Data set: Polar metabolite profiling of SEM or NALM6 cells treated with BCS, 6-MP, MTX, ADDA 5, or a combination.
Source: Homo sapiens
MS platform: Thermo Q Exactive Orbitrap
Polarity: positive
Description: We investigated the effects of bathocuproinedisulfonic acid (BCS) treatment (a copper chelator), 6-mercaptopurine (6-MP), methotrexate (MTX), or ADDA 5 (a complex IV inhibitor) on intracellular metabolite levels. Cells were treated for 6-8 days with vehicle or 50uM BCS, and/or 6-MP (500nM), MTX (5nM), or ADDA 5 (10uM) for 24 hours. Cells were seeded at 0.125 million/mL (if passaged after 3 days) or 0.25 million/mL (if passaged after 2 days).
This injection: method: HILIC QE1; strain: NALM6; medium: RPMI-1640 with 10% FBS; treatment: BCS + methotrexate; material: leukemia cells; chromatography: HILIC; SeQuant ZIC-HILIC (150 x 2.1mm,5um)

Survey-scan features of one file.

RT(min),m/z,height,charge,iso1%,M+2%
0.49,399.250,6.3e4,-,-,-
0.49,396.162,6.0e4,-,-,-
0.49,399.346,5.9e4,-,-,-
0.49,243.056,5.3e4,-,-,-
0.49,432.387,5.3e4,-,-,-
0.49,415.173,4.7e4,-,-,-
0.49,130.086,4.4e4,-,-,-
0.49,169.072,3.8e4,-,-,-
0.51,302.247,7.8e4,-,-,-
0.51,129.065,7.7e4,-,-,-
0.51,170.096,7.6e4,-,-,-
0.51,172.071,7.2e4,-,-,-
0.51,154.097,6.5e4,-,-,-
0.51,169.060,6.4e4,-,-,-
0.51,143.081,5.4e4,-,-,-
0.51,153.102,4.8e4,-,-,-
0.51,225.196,4.2e4,-,-,-
0.51,206.066,3.6e4,-,-,-
0.54,161.050,1.6e5,-,-,-
0.54,171.076,6.6e4,-,-,-
0.54,123.936,5.1e4,-,-,-
0.54,161.096,4.7e4,-,-,-
0.54,197.092,4.5e4,-,-,-
0.56,329.112,6.9e4,-,-,-
0.56,449.365,6.2e4,-,-,-
0.56,564.224,4.2e4,-,-,-
0.59,140.045,7.2e4,-,-,-
0.59,165.983,6.9e4,-,-,-
0.61,72.068,8.6e5,-,-,-
0.61,141.089,1.7e5,-,-,-
0.61,180.065,8.9e4,-,-,-
0.61,268.115,8.2e4,-,-,-
0.61,178.050,8.0e4,-,-,-
0.61,197.122,7.2e4,-,-,-
0.61,186.076,7.0e4,-,-,-
0.61,182.009,6.9e4,-,-,-
0.61,163.133,6.7e4,-,-,-
0.61,138.102,5.9e4,-,-,-
0.61,167.106,5.3e4,-,-,-
0.61,184.133,4.9e4,-,-,-
0.64,436.222,5.8e4,-,-,-
0.69,87.091,2.0e5,-,-,-
0.69,119.081,1.3e5,-,-,-
0.69,250.891,7.9e4,-,-,-
0.69,88.112,7.5e4,-,-,-
0.69,164.034,6.7e4,-,-,-
0.69,168.065,6.3e4,-,-,-
0.69,462.361,6.2e4,-,-,-
0.69,156.065,6.2e4,-,-,-
0.69,191.164,5.6e4,-,-,-
0.69,238.122,5.0e4,-,-,-
0.69,144.065,4.9e4,-,-,-
0.74,76.039,4.4e5,-,-,-
0.74,124.124,3.3e5,-,-,-
0.74,121.028,5.7e4,-,-,-
0.76,154.990,2.7e5,-,-,-
0.76,101.066,1.4e5,-,-,-
0.76,156.990,1.4e5,-,-,-
0.76,98.074,1.1e5,-,-,-
0.76,96.055,1.1e5,-,-,-
0.76,163.075,9.5e4,-,-,-
0.76,135.055,7.4e4,-,-,-
0.76,181.060,6.8e4,-,-,-
0.76,193.043,6.6e4,-,-,-
0.76,197.001,6.0e4,-,-,-
0.76,314.196,5.6e4,-,-,-
0.76,150.102,5.4e4,-,-,-
0.76,211.071,4.6e4,-,-,-
0.79,737.545,6.3e5,-,-,-
0.79,124.079,4.8e5,-,-,-
0.79,124.095,3.8e5,-,-,-
0.79,525.280,8.7e4,-,-,-
0.79,176.081,7.3e4,-,-,-
0.79,327.007,6.9e4,-,-,-
0.79,665.458,6.8e4,-,-,-
0.79,468.241,6.7e4,-,-,-
0.79,168.011,5.6e4,-,-,-
0.81,139.074,7.6e5,-,-,-
0.81,126.093,4.9e5,-,-,-
0.81,125.092,3.5e5,-,-,-
0.81,124.077,2.6e5,-,-,-
0.81,124.071,1.3e5,-,-,-
0.81,109.063,8.4e4,-,-,-
0.81,158.092,6.5e4,-,-,-
0.81,170.092,6.3e4,-,-,-
0.81,168.029,5.1e4,-,-,-
0.84,119.089,1.6e5,-,-,-
0.84,512.284,1.2e5,-,-,-
0.84,237.169,9.9e4,-,-,-
0.84,399.249,6.4e4,-,-,-
0.84,193.143,6.1e4,-,-,-
0.84,187.180,5.9e4,-,-,-
0.84,147.076,5.7e4,-,-,-
0.84,256.263,5.4e4,-,-,-
0.86,100.082,1.8e5,-,-,-
0.86,123.446,8.0e4,-,-,-
0.86,80.049,7.9e4,-,-,-
0.86,110.060,7.2e4,-,-,-
0.86,124.732,7.2e4,-,-,-
0.86,96.044,5.9e4,-,-,-
0.89,124.051,3.5e5,-,-,-
0.89,124.123,3.5e5,-,-,-
0.89,176.139,1.0e5,-,-,-
0.89,186.196,9.8e4,-,-,-
0.89,152.070,9.6e4,-,-,-
0.89,136.075,8.1e4,-,-,-
0.89,166.050,6.9e4,-,-,-
0.89,308.167,6.9e4,-,-,-
0.89,169.133,6.6e4,-,-,-
0.89,140.045,5.9e4,-,-,-
0.89,113.045,5.2e4,-,-,-
0.89,206.066,5.0e4,-,-,-
0.91,533.292,3.8e5,-,-,-
0.91,143.154,2.9e5,-,-,-
0.91,157.133,2.8e5,-,-,-
0.91,450.255,1.9e5,-,-,-
0.91,250.177,1.2e5,-,-,-
0.91,146.980,1.1e5,-,-,-
0.91,140.126,8.7e4,-,-,-
0.91,210.094,5.8e4,-,-,-
0.91,144.102,5.2e4,-,-,-
0.91,611.238,4.6e4,-,-,-
0.91,198.112,4.2e4,-,-,-
0.94,75.055,8.7e5,-,-,-
0.94,359.371,2.3e5,-,-,-
0.94,236.110,1.1e5,-,-,-
0.94,116.107,7.9e4,-,-,-
0.94,219.174,5.3e4,-,-,-
0.96,128.953,4.3e5,-,-,-
0.96,254.120,2.2e5,-,-,-
0.96,738.548,1.6e5,-,-,-
0.96,143.039,1.4e5,-,-,-
0.96,502.242,9.9e4,-,-,-
0.99,271.106,5.4e4,-,-,-
0.99,170.081,5.2e4,-,-,-
0.99,464.372,5.1e4,-,-,-
1.01,315.174,6.5e4,-,-,-
1.04,88.050,1.0e5,-,-,-
1.04,144.138,8.7e4,-,-,-
1.04,130.061,8.5e4,-,-,-
1.04,113.034,7.6e4,-,-,-
1.04,100.050,7.5e4,-,-,-
1.04,227.175,6.6e4,-,-,-
1.04,128.082,5.5e4,-,-,-
1.07,113.107,7.4e5,1,8,-
1.07,247.088,4.1e5,-,-,-
1.07,350.157,2.2e5,-,-,-
1.07,381.171,2.0e5,-,-,-
1.07,144.982,1.9e5,-,-,-
1.07,410.373,1.8e5,-,-,-
1.07,95.060,1.6e5,-,-,-
1.07,159.149,1.4e5,-,-,-
1.07,260.185,1.3e5,-,-,-
1.07,436.222,9.4e4,-,-,-
1.07,151.021,9.0e4,-,-,-
1.07,396.162,8.6e4,-,-,-
1.07,243.056,8.5e4,-,-,-
1.07,124.057,7.9e4,-,-,-
1.07,416.263,7.8e4,-,-,-
1.07,209.153,7.7e4,-,-,-
1.07,346.331,7.6e4,-,-,-
1.07,353.324,7.4e4,-,-,-
1.07,172.071,7.3e4,-,-,-
1.07,254.084,7.3e4,-,-,-
1.07,124.107,7.3e4,-,-,-
1.07,145.097,7.1e4,-,-,-
1.07,522.199,6.6e4,-,-,-
1.07,255.111,6.0e4,-,-,-
1.07,256.226,5.9e4,-,-,-
1.07,130.086,5.9e4,-,-,-
1.07,136.086,5.1e4,-,-,-
1.09,789.617,7.7e4,-,-,-
1.09,313.143,7.5e4,-,-,-
1.09,278.247,7.0e4,-,-,-
1.09,300.216,7.0e4,-,-,-
1.09,234.917,6.9e4,-,-,-
1.09,245.193,4.7e4,-,-,-
1.09,399.177,4.4e4,-,-,-
1.09,250.891,3.9e4,-,-,-
1.12,125.093,1.9e5,-,-,-
1.12,124.104,7.7e4,-,-,-
1.12,124.117,6.4e4,-,-,-
1.12,332.330,4.9e4,-,-,-
1.12,144.076,4.7e4,-,-,-
1.12,184.133,4.7e4,-,-,-
1.15,484.253,8.7e4,-,-,-
1.15,151.096,7.0e4,-,-,-
1.15,270.242,5.0e4,-,-,-
1.17,156.102,7.5e4,-,-,-
1.17,357.170,6.4e4,-,-,-
1.17,187.180,6.2e4,-,-,-
1.17,564.222,6.1e4,-,-,-
1.17,205.191,5.7e4,-,-,-
1.17,339.160,5.4e4,-,-,-
1.20,158.117,9.0e4,-,-,-
1.23,242.174,6.9e4,-,-,-
1.28,76.039,3.6e5,-,-,-
1.28,98.047,1.7e5,-,-,-
1.28,210.094,6.2e4,-,-,-
1.31,88.021,7.0e4,-,-,-
1.34,130.159,7.0e4,-,-,-
1.36,124.110,1.0e5,-,-,-
1.39,196.006,1.5e5,-,-,-
1.39,141.085,1.4e5,-,-,-
1.39,150.026,1.3e5,-,-,-
1.39,109.063,1.3e5,-,-,-
1.39,137.065,9.8e4,-,-,-
1.39,91.723,8.6e4,-,-,-
1.39,124.731,7.7e4,-,-,-
1.39,170.096,7.2e4,-,-,-
1.39,302.247,6.8e4,-,-,-
1.42,154.061,1.1e5,-,-,-
1.42,126.055,9.2e4,-,-,-
1.42,436.341,8.6e4,-,-,-
1.42,171.076,8.2e4,-,-,-
1.42,145.097,6.5e4,-,-,-
1.42,121.028,6.2e4,-,-,-
1.45,124.123,7.5e5,-,-,-
1.45,165.077,2.1e5,-,-,-
1.45,89.034,1.9e5,-,-,-
1.45,183.087,1.6e5,-,-,-
1.45,91.050,1.5e5,-,-,-
1.45,142.061,1.5e5,-,-,-
1.45,139.098,1.2e5,-,-,-
1.45,103.050,1.1e5,-,-,-
1.45,150.055,9.3e4,-,-,-
1.45,141.089,8.8e4,-,-,-
1.45,172.071,8.7e4,-,-,-
1.45,152.082,8.7e4,-,-,-
1.45,363.160,8.2e4,-,-,-
1.45,329.112,7.9e4,-,-,-
1.45,300.216,7.4e4,-,-,-
1.45,219.135,7.1e4,-,-,-
1.47,166.108,3.2e5,-,-,-
1.47,126.087,2.4e5,-,-,-
1.47,116.070,1.7e5,-,-,-
1.47,84.055,1.7e5,-,-,-
1.47,141.138,1.0e5,-,-,-
1.47,124.117,9.5e4,-,-,-
1.47,354.987,9.3e4,-,-,-
1.47,97.076,8.9e4,-,-,-
1.47,214.090,6.9e4,-,-,-
1.50,124.050,5.2e5,-,-,-
1.50,435.219,5.0e5,1,24,-
1.50,506.256,4.6e5,1,45,-
1.50,533.292,4.3e5,1,28,-
1.50,87.091,3.0e5,-,-,-
1.50,448.362,2.4e5,-,-,-
1.50,370.167,2.1e5,-,-,-
1.50,519.259,2.1e5,-,-,-
1.50,239.148,2.0e5,-,-,-
1.50,184.180,2.0e5,-,-,-
1.50,286.248,1.7e5,-,-,-
1.50,368.166,1.7e5,-,-,-
1.50,136.112,1.4e5,-,-,-
1.50,234.077,1.4e5,-,-,-
1.50,138.091,1.3e5,-,-,-
1.50,452.246,1.3e5,-,-,-
1.50,151.096,1.1e5,-,-,-
1.50,182.165,1.1e5,-,-,-
1.50,237.169,1.1e5,-,-,-
1.50,244.088,1.0e5,-,-,-
1.50,503.229,9.1e4,-,-,-
1.50,187.180,8.4e4,-,-,-
1.50,248.091,8.3e4,-,-,-
1.50,314.196,8.2e4,-,-,-
1.50,512.284,7.9e4,-,-,-
1.50,143.081,7.7e4,-,-,-
1.50,180.174,7.2e4,-,-,-
1.50,165.029,7.1e4,-,-,-
1.50,151.021,7.1e4,-,-,-
1.50,200.128,7.0e4,-,-,-
1.50,476.394,6.6e4,-,-,-
1.50,280.162,6.2e4,-,-,-
1.50,326.105,5.6e4,-,-,-
1.50,254.084,5.2e4,-,-,-
1.53,198.148,1.2e5,-,-,-
1.53,166.013,8.0e4,-,-,-
1.53,136.075,7.7e4,-,-,-
1.53,197.122,7.1e4,-,-,-
1.53,98.097,4.6e4,-,-,-
1.58,123.091,7.2e4,-,-,-
1.61,124.076,3.8e5,-,-,-
1.61,165.113,1.2e5,-,-,-
1.61,149.094,1.2e5,-,-,-
1.61,96.055,1.1e5,-,-,-
1.61,313.143,6.9e4,-,-,-
1.61,175.123,4.8e4,-,-,-
1.64,112.050,7.8e5,-,-,-
1.64,203.062,3.7e5,-,-,-
1.64,181.108,2.6e5,-,-,-
1.64,161.082,2.6e5,-,-,-
1.64,202.108,2.5e5,-,-,-
1.64,99.068,2.4e5,-,-,-
1.64,98.047,2.3e5,-,-,-
1.64,138.055,1.5e5,-,-,-
1.64,298.127,1.4e5,-,-,-
1.64,198.185,1.4e5,-,-,-
1.64,174.127,1.3e5,-,-,-
1.64,195.076,1.3e5,-,-,-
1.64,282.115,1.2e5,-,-,-
1.64,104.107,1.2e5,-,-,-
1.64,150.102,1.1e5,-,-,-
1.64,142.086,1.1e5,-,-,-
1.64,200.164,1.1e5,-,-,-
1.64,91.724,1.0e5,-,-,-
1.64,213.086,9.0e4,-,-,-
1.64,161.096,8.4e4,-,-,-
1.64,179.060,7.0e4,-,-,-
1.64,266.172,7.0e4,-,-,-
1.64,156.102,6.9e4,-,-,-
1.64,396.998,6.5e4,-,-,-
1.64,142.122,6.5e4,-,-,-
1.64,234.917,6.4e4,-,-,-
1.64,97.991,6.2e4,-,-,-
1.64,205.191,6.0e4,-,-,-
1.66,124.098,2.4e5,-,-,-
1.66,251.185,1.9e5,-,-,-
1.66,138.102,1.2e5,-,-,-
1.66,170.092,7.7e4,-,-,-
1.66,96.044,6.1e4,-,-,-
1.69,312.114,6.6e5,1,21,-
1.69,328.109,4.8e5,-,-,-
1.69,518.256,4.6e5,-,-,-
1.69,438.220,4.2e5,1,23,-
1.69,444.379,3.8e5,-,-,-
1.69,533.292,3.7e5,-,-,-
1.69,234.148,2.4e5,-,-,-
1.69,461.357,2.3e5,-,-,-
1.69,212.212,2.3e5,-,-,-
1.69,386.162,2.2e5,-,-,-
1.69,412.389,1.9e5,-,-,-
1.69,278.120,1.7e5,-,-,-
1.69,259.088,1.5e5,-,-,-
1.69,403.118,1.4e5,-,-,-
1.69,210.196,1.4e5,-,-,-
1.69,503.229,1.4e5,-,-,-
1.69,401.198,1.3e5,-,-,-
1.69,73.076,1.3e5,-,-,-
1.69,343.147,1.3e5,-,-,-
1.69,185.164,1.3e5,-,-,-
1.69,415.389,1.2e5,-,-,-
1.69,309.227,1.2e5,-,-,-
1.69,421.334,1.1e5,-,-,-
1.69,237.196,1.1e5,-,-,-
1.69,135.101,1.0e5,-,-,-
1.69,332.330,9.5e4,-,-,-
1.69,186.095,9.0e4,-,-,-
1.69,176.139,9.0e4,-,-,-
1.69,243.056,8.1e4,-,-,-
1.69,420.116,7.5e4,-,-,-
1.69,525.280,7.2e4,-,-,-
1.69,202.143,6.3e4,-,-,-
1.69,73.040,5.7e4,-,-,-
1.69,169.133,5.6e4,-,-,-
1.72,139.074,8.8e5,-,-,-
1.72,111.066,8.6e5,-,-,-
1.72,72.068,7.5e5,-,-,-
1.72,124.123,6.3e5,-,-,-
1.72,124.049,4.8e5,-,-,-
1.72,149.082,4.2e5,-,-,-
1.72,124.096,4.0e5,-,-,-
1.72,124.101,3.0e5,-,-,-
1.72,124.071,2.2e5,-,-,-
1.72,98.074,1.4e5,-,-,-
1.72,124.112,9.9e4,-,-,-
1.72,314.195,8.0e4,-,-,-
1.72,208.169,7.5e4,-,-,-
1.74,107.060,2.2e5,-,-,-
1.74,110.071,9.9e4,-,-,-
1.74,169.060,5.7e4,-,-,-
1.80,521.196,1.5e5,-,-,-
1.80,168.029,6.2e4,-,-,-
1.83,681.482,3.0e5,-,-,-
1.83,431.384,2.0e5,-,-,-
1.83,387.289,1.7e5,-,-,-
1.83,535.175,1.6e5,-,-,-
1.83,428.384,1.5e5,-,-,-
1.83,374.362,1.4e5,-,-,-
1.83,273.253,1.3e5,-,-,-
1.83,289.247,1.0e5,-,-,-
1.83,212.164,1.0e5,-,-,-
1.83,328.175,9.9e4,-,-,-
1.85,88.075,8.0e5,-,-,-
1.85,788.545,7.9e5,-,-,-
1.85,663.453,7.5e5,-,-,-
1.85,87.092,6.3e5,-,-,-
1.85,762.528,6.1e5,1,45,-
1.85,885.546,5.7e5,1,70,-
1.85,103.086,5.3e5,-,-,-
1.85,909.545,4.9e5,1,49,-
1.85,577.518,4.5e5,-,-,-
1.85,625.518,4.5e5,1,42,-
1.85,339.289,4.4e5,-,-,-
1.85,537.191,4.3e5,-,-,-
1.85,876.558,4.2e5,-,-,-
1.85,884.542,4.0e5,-,-,-
1.85,860.540,2.8e5,-,-,-
1.85,120.065,2.4e5,-,-,-
1.85,862.555,2.0e5,1,65,-
